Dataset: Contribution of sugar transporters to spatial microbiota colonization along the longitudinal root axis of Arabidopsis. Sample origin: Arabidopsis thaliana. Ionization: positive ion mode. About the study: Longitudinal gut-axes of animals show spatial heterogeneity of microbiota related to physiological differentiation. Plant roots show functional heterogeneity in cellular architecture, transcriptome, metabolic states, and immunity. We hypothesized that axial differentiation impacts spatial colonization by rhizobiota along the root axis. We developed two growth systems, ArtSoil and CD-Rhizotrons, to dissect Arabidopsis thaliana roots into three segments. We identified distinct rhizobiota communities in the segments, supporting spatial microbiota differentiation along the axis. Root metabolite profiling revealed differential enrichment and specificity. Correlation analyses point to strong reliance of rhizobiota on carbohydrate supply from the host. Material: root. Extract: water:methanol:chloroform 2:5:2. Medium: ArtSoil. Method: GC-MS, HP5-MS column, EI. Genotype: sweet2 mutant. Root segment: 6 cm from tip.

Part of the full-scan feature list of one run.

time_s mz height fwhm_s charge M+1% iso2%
1058 290.1 7.2e3 3 - - -
1058 319.1 3.1e3 3 1 29 18
1058 253.0 2.3e3 3 - - -
1058 342.1 1.9e3 2 1 38 20
1061 221.0 3.5e3 2 - - -
1061 295.0 1.7e3 2 - - -
1066 203.0 2.1e3 2 - - -
1068 204.1 4.8e3 3 - - -
1069 217.1 1.3e4 2 - - -
1069 299.1 1.3e4 2 1 27 15
1069 357.1 3.1e3 2 1 30 23
1069 459.1 2.3e3 2 1 48 29
1069 89.0 1.7e3 3 - - -
1069 84.0 1.6e3 3 - - -
1070 218.1 3.6e3 3 - - -
1070 157.0 1.8e3 3 - - -
1070 129.0 3.8e3 3 - - -
1070 314.1 1.7e3 2 - - -
1070 387.1 4.7e3 2 1 31 28
1070 247.1 2.3e3 2 1 26 -
1070 160.0 1.7e3 2 - - -
1071 203.0 2.2e3 4 - - -
1075 219.0 2.1e3 2 - - -
1075 269.0 1.5e3 2 - - -
1075 315.1 1.4e4 2 1 29 19
1075 357.1 1.2e4 2 1 32 16
1075 160.1 1.2e4 2 - - -
1075 131.0 1.1e4 2 1 18 -
1075 157.0 7.7e3 2 - - -
1075 204.1 6.4e3 2 - - -
1075 161.1 6.2e3 2 1 20 25
1075 103.0 5.6e3 2 - - -
1075 101.0 4.4e3 2 - - -
1075 186.0 3.7e3 2 - - -
1075 211.0 3.7e3 2 - - -
1075 130.0 3.6e3 2 - - -
1075 189.0 3.0e3 2 - - -
1075 89.0 3.0e3 2 - - -
1075 192.9 2.8e3 2 - - -
1075 105.0 2.5e3 3 - - -
1075 143.0 2.3e3 2 - - -
1075 115.0 2.1e3 3 - - -
1075 225.0 2.0e3 2 - - -
1075 332.1 2.0e3 2 - - -
1075 158.0 1.9e3 2 - - -
1075 319.1 1.7e3 2 - - -
1075 229.1 1.6e3 2 - - -
1075 82.0 1.6e3 2 - - -
1075 129.0 1.1e4 2 - - -
1075 133.0 8.8e3 2 1 17 23
1075 191.0 7.6e3 2 1 20 -
1075 314.1 6.3e3 2 - - -
1075 471.2 5.1e3 2 1 42 28
1075 218.1 4.8e3 2 - - -
1075 331.1 4.4e3 2 - - -
1075 116.0 4.3e3 2 - - -
1075 117.0 4.2e3 2 - - -
1075 230.1 3.5e3 2 - - -
1075 231.0 2.7e3 2 - - -
1075 205.0 2.7e3 2 - - -
1075 283.0 2.6e3 3 - - -
1075 407.2 2.5e3 2 1 38 22
1075 376.1 2.5e3 2 1 27 12
1075 228.0 2.0e3 2 - - -
1075 286.1 1.8e3 2 - - -
1075 72.0 1.8e3 2 - - -
1075 341.0 1.8e3 2 - - -
1075 305.1 1.8e3 2 - - -
1075 243.0 1.6e3 2 - - -
1075 203.1 2.8e3 2 - - -
1075 244.0 1.7e3 2 - - -
1080 116.0 2.3e3 3 - - -
1080 282.1 2.0e3 4 - - -
1081 285.2 2.6e3 2 1 23 -
1081 267.0 1.7e3 2 - - -
1082 204.0 2.9e3 4 - - -
1083 315.1 3.9e3 3 1 33 18
1083 129.0 3.5e3 5 - - -
1083 357.1 2.8e3 2 1 33 -
1083 157.0 1.9e3 2 - - -
1083 299.0 9.7e3 2 1 28 16
1083 247.1 4.0e3 2 1 19 18
1083 387.1 8.3e3 2 1 38 22
1083 161.0 1.6e3 2 - - -
1090 204.1 6.4e3 2 - - -
1090 305.1 1.8e3 2 - - -
1091 217.1 8.6e3 2 - - -
1091 219.0 2.1e3 2 1 24 -
1091 205.0 2.0e3 2 - - -
1091 292.1 2.4e3 2 - - -
1091 96.1 1.5e3 1 - - -
1092 239.1 4.1e3 2 1 21 10
1094 266.9 1.8e3 3 - - -
1094 281.0 1.2e4 2 1 30 19
1094 503.2 4.4e3 2 1 52 -
1094 295.1 3.3e3 2 - - -
1094 505.1 1.9e3 2 1 28 16
1094 401.0 1.7e3 2 1 30 25
1094 415.0 1.6e3 2 1 45 -
1094 221.1 1.1e4 2 1 27 16
1094 355.1 1.0e4 2 1 35 26
1094 341.0 3.6e3 2 - - -
1095 429.1 8.8e3 2 1 44 29
1095 96.0 2.1e3 24 - - -
1095 219.0 1.6e3 3 - - -
1095 191.1 9.6e3 2 1 23 -
1095 307.1 3.5e3 2 - - -
1095 319.1 3.1e3 2 - - -
1095 218.1 3.0e3 3 - - -
1095 262.1 2.3e3 2 - - -
1095 206.1 1.9e3 3 - - -
1095 189.0 1.6e3 3 - - -
1095 217.1 1.1e4 3 - - -
1095 331.1 5.8e3 2 1 32 -
1095 103.0 5.4e3 3 - - -
1095 205.1 5.0e3 2 - - -
1095 305.1 2.7e3 2 - - -
1095 421.2 2.4e3 2 - - -
1095 204.1 4.1e3 3 - - -
1095 259.0 2.7e3 2 - - -
1096 299.0 2.9e3 2 - - -
1102 132.0 2.9e3 2 - - -
1102 145.0 1.9e3 2 - - -
1102 117.0 4.8e3 2 - - -
1102 369.3 3.2e3 2 - - -
1102 218.0 2.5e3 3 - - -
1111 197.0 2.1e3 2 1 19 -
1111 331.1 1.8e3 2 - - -
1113 305.1 1.5e3 2 - - -
1113 318.1 1.4e4 2 1 32 19
1113 315.1 9.6e3 2 1 26 18
1113 299.1 8.8e3 2 1 30 15
1113 387.1 4.1e3 2 - - -
1113 388.1 2.2e3 2 - - -
1113 343.1 1.5e3 2 - - -
1114 389.1 2.6e3 2 1 35 -
1115 129.0 4.2e3 2 - - -
1115 201.0 1.7e3 2 - - -
1118 221.0 3.9e3 3 1 19 -
1118 369.1 1.7e3 1 1 24 22
1118 295.1 1.8e3 2 1 31 26
1119 204.0 3.8e3 2 - - -
1123 129.0 4.6e3 2 - - -
1123 201.1 2.6e3 2 1 22 -
1126 360.1 4.4e3 2 - - -
1126 361.1 1.8e3 1 - - -
1127 430.2 5.4e3 2 1 37 22
1127 205.1 3.3e3 2 - - -
1127 245.1 2.1e3 2 - - -
1127 520.2 2.5e3 2 1 48 28
1133 165.1 4.6e3 2 1 20 -
1137 204.0 5.2e3 2 - - -
1137 361.2 2.8e3 2 1 38 19
1137 205.0 1.9e3 2 - - -
1140 129.0 5.2e3 3 - - -
1140 115.0 2.5e3 4 - - -
1140 143.0 2.4e3 3 - - -
1141 103.0 4.6e3 5 - - -
1141 130.0 4.1e3 3 - - -
1141 407.2 3.0e3 2 1 35 -
1141 243.1 2.8e3 1 - - -
1141 189.0 2.6e3 4 - - -
1141 289.1 2.4e3 2 1 29 -
1141 215.0 2.4e3 2 1 26 -
1141 259.0 2.2e3 2 - - -
1141 101.0 1.6e3 6 - - -
1142 169.0 2.2e3 3 - - -
1142 229.0 1.7e3 3 - - -
1142 156.0 1.6e3 3 - - -
1142 217.1 1.4e4 3 - - -
1142 117.0 7.7e3 5 - - -
1142 191.0 7.7e3 3 1 18 -
1142 273.1 7.6e3 2 1 26 12
1142 363.2 6.0e3 2 1 36 17
1142 319.1 3.5e3 3 1 31 -
1142 157.0 3.3e3 3 - - -
1142 245.1 2.9e3 3 - - -
1142 219.1 2.2e3 3 - - -
1142 155.0 2.1e3 3 - - -
1142 183.0 1.8e3 3 - - -
1142 232.0 1.6e3 3 - - -
1142 218.1 4.1e3 3 - - -
1142 231.1 3.1e3 3 - - -
1143 257.0 2.3e3 3 - - -
1143 126.0 1.7e3 40 - - -
1144 161.0 1.6e3 2 - - -
1144 116.0 2.9e3 2 - - -
1146 361.2 9.5e3 2 1 31 18
1146 243.0 3.3e3 1 - - -
1146 169.0 2.9e3 2 - - -
1146 289.1 1.8e3 2 1 19 -
1146 172.1 4.7e3 2 - - -
1146 271.0 2.4e3 2 - - -
1146 84.0 1.8e3 2 - - -
1146 200.0 1.6e3 2 - - -
1148 429.1 1.1e4 2 - - -
1148 341.0 5.4e3 2 1 35 -
1148 222.0 5.3e3 2 - - -
1148 415.0 2.5e3 2 - - -
1148 223.0 2.4e3 2 - - -
